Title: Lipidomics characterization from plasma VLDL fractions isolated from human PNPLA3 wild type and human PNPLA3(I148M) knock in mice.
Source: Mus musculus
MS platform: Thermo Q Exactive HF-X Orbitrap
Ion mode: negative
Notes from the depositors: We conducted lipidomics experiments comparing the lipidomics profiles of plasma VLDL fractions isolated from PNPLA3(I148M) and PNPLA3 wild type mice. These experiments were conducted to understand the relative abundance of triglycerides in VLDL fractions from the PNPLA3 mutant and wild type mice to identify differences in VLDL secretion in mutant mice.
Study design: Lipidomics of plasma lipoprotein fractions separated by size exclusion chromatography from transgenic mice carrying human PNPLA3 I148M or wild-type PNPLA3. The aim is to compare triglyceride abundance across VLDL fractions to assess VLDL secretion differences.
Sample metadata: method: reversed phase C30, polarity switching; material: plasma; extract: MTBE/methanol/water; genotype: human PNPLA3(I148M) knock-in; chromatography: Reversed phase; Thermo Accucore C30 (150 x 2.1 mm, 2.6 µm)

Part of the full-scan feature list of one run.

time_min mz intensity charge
19.22 550.945 8.1e4 -
19.23 579.573 7.8e4 -
19.23 584.533 6.5e4 -
19.25 212.911 9.1e4 -
19.26 248.829 1.1e5 -
19.26 301.526 7.3e4 -
19.26 536.864 7.2e4 -
19.28 372.127 9.4e4 -
19.28 225.897 9.1e4 -
19.28 840.947 8.2e4 -
19.28 203.021 6.6e4 -
19.28 286.116 6.5e4 -
19.31 346.872 1.9e5 -
19.31 292.090 7.0e4 -
19.32 249.116 7.4e4 -
19.32 624.863 6.4e4 -
19.33 285.909 9.3e4 -
19.33 701.585 8.6e4 -
19.33 244.107 8.0e4 -
19.35 276.104 6.7e4 -
19.36 920.952 8.0e4 -
19.36 511.474 5.5e4 -
19.38 510.497 7.4e4 -
19.38 639.594 6.2e4 -
19.38 485.420 5.5e4 -
19.39 719.588 9.9e4 -
19.39 241.095 8.5e4 -
19.39 262.124 7.6e4 -
19.39 230.042 6.5e4 -
19.41 656.823 8.4e4 -
19.41 507.876 6.1e4 -
19.42 582.882 6.2e4 -
19.42 212.988 4.1e4 -
19.44 568.893 8.2e4 -
19.44 743.596 7.8e4 -
19.44 207.931 6.3e4 -
19.45 535.935 1.0e5 -
19.45 540.857 8.9e4 -
19.45 541.483 8.4e4 -
19.45 204.970 7.3e4 -
19.45 257.126 6.4e4 -
19.45 610.844 6.3e4 -
19.45 314.109 6.1e4 -
19.47 550.880 9.3e4 -
19.47 428.964 6.6e4 -
19.47 367.907 6.3e4 -
19.48 386.130 8.8e4 -
19.48 253.089 8.1e4 -
19.50 442.895 9.8e4 -
19.50 402.886 8.7e4 -
19.50 346.997 7.0e4 -
19.50 342.053 5.3e4 -
19.51 425.400 7.3e4 -
19.51 245.989 6.1e4 -
19.52 224.870 9.9e4 -
19.52 358.087 8.7e4 -
19.52 427.156 7.5e4 -
19.54 315.082 9.7e4 -
19.54 400.108 8.4e4 -
19.54 582.909 5.4e4 -
19.55 736.586 8.8e4 -
19.55 485.420 6.9e4 -
19.57 346.872 1.7e5 -
19.57 348.870 1.5e5 -
19.58 266.910 9.4e4 -
19.58 654.826 9.2e4 -
19.58 375.164 8.1e4 -
19.58 602.853 6.4e4 -
19.61 224.873 1.4e5 -
19.61 439.889 6.2e4 -
19.61 228.905 4.8e4 -
19.63 428.101 8.3e4 -
19.63 208.049 6.8e4 -
19.63 550.944 6.1e4 -
19.63 385.134 5.9e4 -
19.64 273.121 1.2e5 -
19.64 411.384 8.6e4 -
19.64 235.919 7.0e4 -
19.64 203.021 6.9e4 -
19.66 920.952 7.8e4 -
19.66 341.158 6.5e4 -
19.67 346.998 9.2e4 -
19.67 249.118 9.0e4 -
19.67 343.174 7.8e4 -
19.67 793.629 6.6e4 -
19.67 552.544 5.9e4 -
19.69 262.124 8.0e4 -
19.69 365.135 4.9e4 -
19.70 225.897 8.2e4 -
19.70 500.907 8.2e4 -
19.70 262.989 7.8e4 -
19.70 428.964 6.0e4 -
19.70 612.564 5.1e4 -
19.72 511.474 9.5e4 -
19.72 208.073 7.3e4 -
19.73 264.934 1.0e5 -
19.73 758.945 8.0e4 -
19.73 482.958 6.6e4 -
19.74 467.948 8.3e4 -
19.74 483.443 8.0e4 -
19.74 231.048 7.7e4 -
19.74 300.976 6.9e4 -
19.74 541.483 6.8e4 -
19.76 219.098 8.4e4 -
19.76 212.988 6.0e4 -
19.77 624.860 1.1e5 -
19.77 250.160 8.7e4 -
19.77 315.142 6.4e4 -
19.77 246.121 5.9e4 -
19.77 229.109 5.4e4 -
19.79 212.911 1.0e5 -
19.79 228.905 9.2e4 -
19.79 513.452 7.9e4 -
19.79 244.107 7.1e4 -
19.79 524.514 6.3e4 -
19.79 375.164 5.9e4 -
19.80 756.945 1.1e5 -
19.80 656.823 8.7e4 -
19.83 537.526 1.8e5 -
19.83 301.526 7.5e4 -
19.83 582.909 6.8e4 -
19.83 439.889 6.1e4 -
19.83 428.102 5.0e4 -
19.85 385.939 7.8e4 -
19.85 652.829 5.3e4 -
19.86 538.926 9.9e4 -
19.86 248.830 9.8e4 -
19.86 362.941 9.5e4 -
19.86 586.838 5.3e4 -
19.89 273.121 8.4e4 -
19.89 247.094 7.7e4 -
19.92 278.111 1.1e5 -
19.92 248.932 9.9e4 -
19.92 262.990 7.1e4 -
19.94 348.870 1.6e5 -
19.94 249.119 9.1e4 -
19.94 543.027 8.2e4 -
19.94 458.895 6.8e4 -
19.95 442.895 8.8e4 -
19.95 314.109 8.1e4 -
19.96 262.124 7.1e4 -
19.98 315.082 9.7e4 -
19.98 266.910 8.8e4 -
19.98 536.929 8.7e4 -
19.98 455.412 8.3e4 -
19.98 552.943 7.9e4 -
19.98 568.893 7.4e4 -
19.98 457.167 7.3e4 -
19.98 286.116 6.9e4 -
19.98 457.389 5.5e4 -
19.99 249.214 9.3e4 -
19.99 719.587 7.8e4 -
19.99 428.964 6.2e4 -
19.99 482.957 5.4e4 -
20.01 400.109 9.2e4 -
20.01 315.143 6.8e4 -
20.01 231.048 6.7e4 -
20.02 567.537 1.1e5 -
20.04 243.060 1.1e5 -
20.04 439.889 8.2e4 -
20.04 250.964 8.1e4 -
20.04 538.529 6.5e4 -
20.04 1011.870 5.7e4 -
20.05 569.514 9.9e4 -
20.05 656.886 8.9e4 -
20.05 362.876 7.5e4 -
20.05 367.907 7.1e4 -
20.05 285.909 7.0e4 -
20.05 758.942 6.8e4 -
20.07 357.115 1.1e5 -
20.07 229.937 5.9e4 -
20.07 610.843 5.4e4 -
20.07 486.952 5.4e4 -
20.08 225.897 8.1e4 -
20.10 425.400 9.4e4 -
20.10 538.926 8.3e4 -
20.10 535.935 7.6e4 -
20.10 552.545 7.5e4 -
20.11 612.564 8.7e4 -
20.11 231.049 7.5e4 -
20.11 582.908 6.0e4 -
20.13 303.132 6.1e4 -
20.14 248.830 1.1e5 -
20.14 317.966 1.1e5 -
20.15 483.443 8.8e4 -
20.15 510.882 7.2e4 -
20.15 635.636 5.6e4 -
20.17 624.860 7.8e4 -
20.17 384.083 6.9e4 -
20.18 250.160 9.5e4 -
20.18 243.103 7.3e4 -
20.18 342.053 6.1e4 -
20.20 247.094 9.2e4 -
20.20 656.823 8.6e4 -
20.21 264.934 1.4e5 -
20.23 236.106 7.3e4 -
20.23 745.576 7.2e4 -
20.23 920.952 7.2e4 -
20.23 397.369 6.1e4 -
20.24 296.982 1.1e5 -
